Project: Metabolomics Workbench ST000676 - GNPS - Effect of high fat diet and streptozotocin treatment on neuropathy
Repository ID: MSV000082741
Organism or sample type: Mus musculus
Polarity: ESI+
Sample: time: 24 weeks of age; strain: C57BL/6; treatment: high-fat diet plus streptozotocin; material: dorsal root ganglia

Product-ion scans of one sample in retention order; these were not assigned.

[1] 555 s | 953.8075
149.0227 5
205.0871 7
279.1573 35
296.1853 3
360.3516 6
640.6278 100
658.6367 9
675.6618 57
895.7003 6
953.7936 62

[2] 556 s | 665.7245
102.1291 23
496.2697 8
497.2712 24
553.3380 24
564.6062 100
578.6149 17
608.4027 5
609.3908 27
648.6127 5
665.7229 42

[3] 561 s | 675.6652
360.3520 17
640.6263 100
658.6339 3
675.6643 11

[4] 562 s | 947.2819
59.0662 3
339.2987 2
354.4033 4
382.4365 4
383.4391 2
504.3394 1
718.6636 2
915.6854 3
944.6073 1
947.2802 100

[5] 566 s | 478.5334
88.1129 100
478.5339 92

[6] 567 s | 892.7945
573.4901 7
575.5020 54
577.5160 38
592.4998 5
593.5088 6
601.5142 46
603.5334 36
857.7552 76
875.7610 18
892.7866 100

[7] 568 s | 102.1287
57.0734 2
58.0675 7
60.0478 60
60.0840 32
72.0838 1
74.0981 5
84.0833 1
102.1289 100

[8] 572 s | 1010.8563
264.2692 4
480.5527 11
574.5487 9
592.5620 11
602.5885 3
830.8150 3
894.7104 2
952.7599 2
992.8503 100
1010.8522 73

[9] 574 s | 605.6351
264.2711 1
265.2646 1
284.3340 1
338.3476 1
479.0139 1
480.5493 21
482.5528 3
587.5836 10
588.4105 1
605.6354 100

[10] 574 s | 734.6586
184.0734 37
477.4071 8
479.4449 100
480.5496 5
489.4309 32
491.4464 14
505.4220 11
517.4614 31
519.4760 21
734.6614 87

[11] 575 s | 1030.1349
264.2675 8
438.5001 7
480.5505 100
594.5803 9
612.5928 26
640.6102 8
935.5654 8
994.8434 8
1012.8763 62
1030.1278 21

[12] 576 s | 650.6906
59.0636 12
592.6380 84
650.6908 100
